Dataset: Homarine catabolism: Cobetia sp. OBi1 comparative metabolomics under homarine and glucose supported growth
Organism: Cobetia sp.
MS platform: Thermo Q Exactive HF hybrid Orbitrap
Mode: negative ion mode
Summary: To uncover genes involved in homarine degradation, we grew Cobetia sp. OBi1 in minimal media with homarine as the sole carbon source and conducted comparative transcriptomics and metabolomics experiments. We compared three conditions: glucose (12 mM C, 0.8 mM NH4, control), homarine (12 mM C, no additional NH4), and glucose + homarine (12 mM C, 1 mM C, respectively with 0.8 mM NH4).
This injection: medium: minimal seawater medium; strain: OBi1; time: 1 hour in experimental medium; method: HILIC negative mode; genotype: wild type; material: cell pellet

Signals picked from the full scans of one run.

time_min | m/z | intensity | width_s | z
11.72 | 132.029 | 1.3e7 | 13 | 1
11.72 | 88.039 | 1.4e6 | 13 | 1
11.78 | 131.082 | 4.8e5 | 12 | -
11.80 | 174.088 | 4.9e5 | 15 | 1
11.82 | 61.987 | 1.9e6 | 4 | -
11.82 | 142.050 | 6.1e5 | 14 | 1
11.83 | 96.976 | 8.4e5 | 34 | -
11.85 | 83.024 | 8.5e5 | 10 | -
11.90 | 268.086 | 5.2e5 | 12 | 1
11.92 | 172.957 | 3.3e6 | 60 | -
11.92 | 116.927 | 4.1e5 | 17 | -
11.92 | 173.957 | 3.3e5 | 58 | -
11.94 | 154.947 | 8.7e5 | 58 | -
11.99 | 171.006 | 9.8e5 | 13 | -
12.00 | 274.105 | 5.6e5 | 12 | 1
12.06 | 212.075 | 7.7e7 | 227 | 1
12.06 | 156.012 | 1.3e7 | 725 | 1
12.06 | 106.040 | 3.7e6 | 27 | 1
12.06 | 107.035 | 1.1e6 | 16 | 1
12.06 | 109.040 | 9.0e5 | 11 | -
12.06 | 91.029 | 5.1e5 | 21 | -
12.06 | 145.051 | 4.2e5 | 17 | -
12.06 | 92.024 | 3.9e5 | 11 | -
12.06 | 210.059 | 3.2e5 | 24 | -
12.07 | 61.987 | 2.6e6 | 16 | -
12.07 | 65.013 | 6.5e5 | 5 | -
12.09 | 103.039 | 4.0e5 | 10 | -
12.11 | 147.029 | 1.4e7 | 10 | 1
12.11 | 129.018 | 2.0e6 | 10 | 1
12.12 | 61.987 | 2.4e6 | 13 | -
12.14 | 117.018 | 1.0e7 | 11 | 1
12.14 | 121.043 | 9.3e6 | 10 | 1
12.14 | 77.053 | 3.8e5 | 10 | -
12.16 | 73.028 | 6.7e5 | 14 | -
12.19 | 171.015 | 1.3e6 | 10 | 1
12.21 | 323.029 | 4.4e5 | 14 | 1
12.24 | 116.927 | 4.1e5 | 26 | -
12.26 | 606.075 | 4.6e5 | 11 | -
12.26 | 276.989 | 4.5e5 | 12 | 1
12.28 | 145.013 | 4.1e6 | 11 | 1
